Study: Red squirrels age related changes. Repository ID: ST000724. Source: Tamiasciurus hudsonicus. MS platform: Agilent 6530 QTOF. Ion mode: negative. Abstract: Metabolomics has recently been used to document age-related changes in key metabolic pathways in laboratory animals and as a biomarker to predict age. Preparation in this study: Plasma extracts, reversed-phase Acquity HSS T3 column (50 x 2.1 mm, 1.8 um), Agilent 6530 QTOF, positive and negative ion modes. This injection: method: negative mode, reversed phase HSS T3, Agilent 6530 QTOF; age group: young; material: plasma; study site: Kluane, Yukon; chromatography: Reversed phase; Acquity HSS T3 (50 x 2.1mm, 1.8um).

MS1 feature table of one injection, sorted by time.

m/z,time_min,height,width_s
424.197,14.04,4.0e3,6
134.869,14.05,1.8e3,5
146.939,14.06,1.2e3,25
303.145,14.07,3.2e3,6
281.139,14.08,6.0e3,5
134.866,14.10,1.7e3,38
495.184,14.16,1.8e3,5
221.844,14.19,1.2e3,20
349.201,14.19,1.2e3,9
405.154,14.20,2.0e3,5
207.931,14.21,1.4e3,30
251.129,14.23,1.3e3,5
207.138,14.24,2.2e3,5
209.834,14.27,1.5e3,46
359.172,14.29,4.5e3,5
267.848,14.30,1.2e3,51
213.113,14.34,1.8e3,4
343.140,14.35,2.7e3,5
228.159,14.35,1.6e3,4
667.333,14.36,2.4e3,18
253.108,14.38,2.7e3,5
269.842,14.39,1.2e3,7
351.218,14.39,1.2e3,5
277.110,14.39,1.2e3,15
130.945,14.42,2.5e3,4
221.843,14.44,1.4e3,14
521.235,14.44,1.2e3,7
248.961,14.44,1.2e3,50
423.166,14.45,3.5e3,5
173.117,14.48,1.7e3,5
146.939,14.48,1.3e3,11
449.129,14.53,1.2e3,5
219.849,14.54,1.6e3,8
377.198,14.59,1.8e3,6
347.186,14.60,2.3e3,5
134.866,14.60,1.9e3,35
146.938,14.62,1.3e3,21
267.847,14.65,1.3e3,21
667.333,14.67,7.8e3,5
497.201,14.67,1.6e3,5
239.128,14.69,2.8e3,5
451.197,14.69,1.5e3,5
425.181,14.75,1.5e3,4
221.082,14.81,3.2e3,4
614.331,14.81,3.1e3,8
283.153,14.84,2.9e3,5
265.851,14.84,1.7e3,169
144.924,14.84,1.2e3,56
134.890,14.85,1.2e3,16
511.255,14.85,1.8e3,5
289.139,14.85,1.5e3,4
405.156,14.88,5.0e3,5
207.138,14.89,1.2e3,6
653.355,14.90,3.4e3,5
514.285,14.95,3.2e3,8
217.865,14.95,1.4e3,91
267.848,14.98,1.3e3,46
511.254,15.02,1.7e3,5
271.835,15.02,1.3e3,93
221.844,15.02,1.3e3,37
387.202,15.03,1.5e3,6
415.197,15.04,4.1e3,5
248.961,15.04,1.3e3,31
614.332,15.07,2.5e3,10
183.103,15.08,2.3e3,10
411.202,15.08,1.9e3,5
259.816,15.08,1.3e3,95
653.354,15.09,1.4e3,5
146.939,15.11,1.3e3,28
207.931,15.15,1.6e3,38
361.201,15.15,1.2e3,5
351.218,15.18,1.5e3,5
345.171,15.21,7.3e3,5
229.144,15.21,2.0e3,5
251.096,15.21,1.6e3,16
413.162,15.21,1.2e3,5
359.186,15.22,1.5e3,7
269.841,15.25,1.3e3,4
221.118,15.27,6.1e3,5
134.865,15.29,1.7e3,25
187.133,15.29,1.4e3,5
134.891,15.29,1.3e3,12
291.160,15.31,3.5e3,5
441.178,15.31,1.7e3,6
193.088,15.32,1.9e3,5
360.238,15.32,1.6e3,5
217.865,15.32,1.5e3,96
217.864,15.35,1.4e3,7
207.932,15.37,1.2e3,8
289.121,15.38,1.2e3,3
265.144,15.40,2.1e3,6
469.112,15.43,2.5e3,5
134.890,15.44,1.4e3,4
242.945,15.45,1.8e3,87
199.133,15.45,1.7e3,7
267.160,15.46,6.0e3,5
215.869,15.46,2.1e3,186
269.840,15.46,1.3e3,5
349.201,15.47,1.2e3,4
510.253,15.50,2.0e3,7
453.212,15.50,2.0e3,5
269.139,15.50,4.4e3,6
281.139,15.53,2.6e3,7
359.079,15.53,1.2e3,9
251.093,15.54,2.5e3,9
329.140,15.54,2.1e3,4
279.124,15.54,1.4e3,5
134.891,15.54,1.2e3,6
407.175,15.55,1.5e3,11
207.930,15.55,1.3e3,20
129.128,15.55,1.3e3,12
425.181,15.58,5.1e3,5
391.212,15.60,5.0e3,4
313.119,15.60,2.9e3,5
173.117,15.61,3.0e3,6
381.184,15.61,2.3e3,5
185.118,15.62,3.2e3,5
283.155,15.63,4.0e3,5
163.897,15.65,1.3e3,66
271.837,15.66,1.2e3,7
403.139,15.70,2.4e3,6
227.129,15.70,2.0e3,4
403.141,15.70,2.4e3,7
358.154,15.73,1.1e3,8
279.866,15.74,1.2e3,19
357.157,15.75,1.4e3,6
514.285,15.75,3.4e3,9
313.119,15.80,4.8e3,6
255.822,15.83,3.6e3,210
207.931,15.85,1.3e3,17
411.237,15.85,1.3e3,6
233.862,15.85,1.2e3,24
235.924,15.85,1.3e3,35
512.268,15.91,3.3e3,8
289.121,15.91,1.4e3,8
311.096,15.92,1.8e3,14
321.132,15.93,1.8e3,4
269.139,15.95,1.5e3,10
209.153,15.95,1.8e3,5
259.816,16.00,1.2e3,46
267.848,16.00,1.4e3,81
530.280,16.01,4.5e3,14
517.117,16.03,1.6e3,5
331.155,16.04,4.1e3,5
207.931,16.04,1.3e3,6
163.896,16.06,1.4e3,23
289.126,16.07,1.2e3,7
221.843,16.11,1.4e3,86
397.152,16.13,2.2e3,4
207.930,16.14,1.2e3,2
513.273,16.15,1.5e3,7
514.279,16.17,1.2e3,10
512.269,16.18,4.3e3,8
207.929,16.18,1.2e3,3
427.198,16.22,2.5e3,6
146.939,16.22,1.3e3,53
289.122,16.25,1.2e3,20
401.215,16.28,1.5e3,5
207.931,16.31,1.3e3,14
491.301,16.35,7.0e3,5
549.238,16.39,1.8e3,5
775.679,16.40,2.0e3,5
242.945,16.41,1.7e3,62
267.114,16.50,1.2e3,4
455.229,16.51,4.9e3,5
279.867,16.51,1.2e3,47
187.133,16.53,3.6e3,5
163.899,16.55,1.3e3,4
219.847,16.55,2.0e3,137
146.935,16.55,1.2e3,5
242.945,16.57,1.8e3,46
651.339,16.58,2.6e3,5
530.280,16.60,4.5e3,9
514.285,16.61,4.5e3,7
453.158,16.61,1.2e3,4
233.861,16.65,1.4e3,55
205.839,16.67,5.5e3,373
146.938,16.69,1.2e3,35
275.185,16.70,2.6e3,6
409.189,16.70,1.2e3,6
229.144,16.73,2.6e3,5
211.133,16.73,2.0e3,6
267.115,16.74,1.5e3,5
239.129,16.75,6.8e3,5
190.928,16.77,2.1e3,298
369.228,16.78,1.9e3,25
231.159,16.79,3.0e3,6
505.190,16.80,1.2e3,4
637.359,16.83,6.7e3,4
207.930,16.83,1.3e3,48
279.867,16.86,1.5e3,35
315.121,16.87,2.8e3,5
255.159,16.88,1.5e3,5
259.816,16.89,1.4e3,43
333.206,16.89,1.3e3,8
653.354,16.93,1.3e3,5
397.221,16.95,1.4e3,8
365.210,16.96,1.5e3,10
187.874,16.99,1.2e3,107
261.113,17.00,3.3e3,6
411.166,17.01,2.6e3,5
215.869,17.01,2.0e3,75
531.282,17.01,1.4e3,10
267.849,17.02,1.2e3,38
231.160,17.03,4.0e3,5
530.280,17.04,4.8e3,9
329.175,17.05,3.4e3,4
134.865,17.05,1.9e3,150
327.217,17.06,1.4e3,7
335.222,17.07,2.8e3,5
637.357,17.07,2.1e3,4
498.289,17.08,3.9e3,10
280.623,17.10,1.3e3,17
185.118,17.12,6.4e3,9
239.128,17.12,4.0e3,5
221.844,17.12,1.3e3,26
201.149,17.14,3.2e3,5
333.207,17.17,1.6e3,5
397.220,17.21,1.2e3,8
295.108,17.22,1.3e3,3
215.165,17.23,2.1e3,5
193.034,17.25,1.7e3,6
514.284,17.27,4.0e3,9
319.175,17.30,3.8e3,5
515.288,17.30,1.2e3,9
651.338,17.31,1.2e3,5
389.088,17.33,2.5e3,15
594.305,17.35,2.6e3,5
265.851,17.35,1.7e3,55
347.187,17.36,1.7e3,5
327.217,17.36,1.3e3,12
213.149,17.36,2.1e3,6
255.079,17.36,1.9e3,5
161.045,17.37,1.3e3,52
242.945,17.38,1.8e3,22
221.946,17.44,2.7e3,316
261.112,17.44,1.6e3,9
515.213,17.46,3.3e3,5
359.172,17.46,1.4e3,20
146.937,17.48,1.2e3,8
245.092,17.50,4.5e3,5
594.305,17.50,2.7e3,8
223.110,17.50,2.4e3,4
141.128,17.50,1.8e3,5
323.109,17.50,1.8e3,6
397.256,17.50,1.5e3,2
247.089,17.51,2.1e3,6
317.092,17.51,1.5e3,6
375.274,17.51,1.4e3,3
209.836,17.51,1.4e3,9
642.291,17.51,1.3e3,5
289.121,17.52,1.3e3,12
349.201,17.52,1.2e3,10
287.223,17.56,2.7e3,5
280.622,17.56,1.2e3,21
333.208,17.56,3.1e3,6
361.165,17.57,2.2e3,5
676.337,17.58,1.2e3,16
329.154,17.59,1.7e3,4
407.171,17.60,3.3e3,5
207.931,17.60,1.2e3,3
187.875,17.61,1.2e3,16
397.150,17.64,1.6e3,7
541.336,17.67,2.0e3,4
259.192,17.70,1.5e3,4
207.931,17.70,1.3e3,7
594.303,17.71,2.3e3,4
259.190,17.71,1.5e3,5
242.946,17.72,1.9e3,33
201.889,17.72,1.4e3,38
407.172,17.74,3.2e3,5
596.319,17.76,1.2e3,12
309.171,17.78,3.7e3,5
331.192,17.80,1.6e3,6
146.940,17.80,1.5e3,19
409.187,17.82,4.8e3,5
351.217,17.82,2.2e3,5
498.289,17.83,1.4e3,14
514.285,17.84,3.7e3,9
293.176,17.85,4.9e3,5
491.300,17.86,1.4e3,4
333.207,17.87,1.5e3,6
329.232,17.90,1.7e3,9
584.276,17.94,2.6e3,5
219.848,17.94,1.8e3,50
662.292,17.94,1.4e3,6
134.891,17.95,2.0e3,87
368.246,17.95,1.4e3,5
249.149,17.96,7.3e3,5
586.281,17.96,1.4e3,5
247.133,17.97,5.7e3,5
201.889,17.97,1.5e3,13
349.202,17.98,1.7e3,6
627.375,17.99,1.4e3,5
551.323,18.02,5.7e3,5
506.253,18.03,1.2e3,5
531.310,18.04,4.7e3,4
407.171,18.05,5.4e3,5
280.623,18.06,1.3e3,13
584.277,18.08,2.5e3,5
498.289,18.08,2.3e3,11
662.292,18.08,1.3e3,5
267.848,18.11,1.4e3,34
525.342,18.11,2.4e3,5
215.165,18.11,1.4e3,5
243.160,18.13,3.2e3,5
295.165,18.13,2.0e3,4
134.888,18.15,1.8e3,5
596.320,18.16,6.3e3,5
586.290,18.16,1.3e3,5
325.164,18.16,1.2e3,4
496.274,18.16,2.6e3,9
329.233,18.18,1.9e3,7
102.956,18.19,2.4e3,287
567.316,18.24,1.2e3,7
331.192,18.25,4.4e3,5
530.279,18.25,2.0e3,10
242.946,18.26,1.9e3,18
285.126,18.28,5.9e3,19
287.611,18.29,1.4e3,18
333.207,18.30,5.8e3,6
213.149,18.30,3.3e3,5
331.245,18.31,1.7e3,4
257.176,18.32,3.4e3,5
498.290,18.33,4.3e3,9
335.222,18.33,1.5e3,8
503.248,18.34,1.7e3,5
637.359,18.35,1.9e3,6
289.122,18.35,1.7e3,40
263.130,18.36,7.4e3,5
541.339,18.37,6.7e3,4
531.308,18.37,2.3e3,4
134.864,18.37,1.8e3,59
325.199,18.39,1.5e3,7
650.140,18.46,2.0e3,7
682.155,18.47,2.4e3,6
658.172,18.47,1.4e3,7
235.859,18.48,1.2e3,21
594.305,18.49,2.9e3,5
289.121,18.50,1.4e3,2
170.870,18.50,1.4e3,17
573.247,18.52,3.1e3,13
645.241,18.52,2.2e3,13
134.888,18.52,1.6e3,6
172.867,18.52,1.2e3,22
640.230,18.53,2.6e3,13
267.847,18.53,1.6e3,13
491.194,18.54,2.0e3,5
650.259,18.55,5.6e3,13
162.839,18.55,5.2e3,15
574.241,18.55,3.7e3,13
259.816,18.55,1.8e3,15
221.843,18.55,1.8e3,29
317.964,18.55,1.7e3,7
644.242,18.56,4.3e3,12
201.889,18.56,2.3e3,27
203.885,18.56,1.6e3,22
319.962,18.56,1.5e3,6
336.918,18.56,1.3e3,5
334.922,18.56,1.2e3,4
333.207,18.56,4.1e3,5
219.847,18.56,2.3e3,42
187.874,18.56,1.5e3,21
708.217,18.56,1.2e3,14
257.819,18.57,4.6e3,18
197.808,18.57,3.1e3,8
195.813,18.57,2.5e3,9
269.838,18.57,2.0e3,91
646.237,18.57,1.2e3,10
160.842,18.58,5.5e3,15
255.822,18.58,5.5e3,17
164.836,18.58,1.9e3,12
712.229,18.58,1.6e3,12
199.805,18.58,1.5e3,8
267.849,18.58,1.4e3,68
207.836,18.59,5.1e3,373
614.209,18.59,2.5e3,11
471.182,18.59,1.5e3,5
459.203,18.60,3.0e3,5
265.852,18.60,2.2e3,28
718.247,18.60,1.8e3,13
125.873,18.60,1.7e3,29
503.191,18.60,1.4e3,6
634.213,18.60,1.3e3,13
267.114,18.61,1.8e3,7
594.304,18.61,2.4e3,5
409.188,18.61,2.3e3,6
217.865,18.61,2.0e3,42
585.275,18.61,1.2e3,12
215.869,18.64,3.1e3,36
233.862,18.64,2.2e3,27
279.866,18.65,2.1e3,33
637.358,18.65,1.8e3,6
134.892,18.66,2.2e3,59
271.835,18.66,2.0e3,110
651.326,18.66,2.6e3,4
544.294,18.66,1.9e3,19
281.864,18.66,1.3e3,14
209.834,18.68,2.0e3,307
219.850,18.72,2.2e3,5
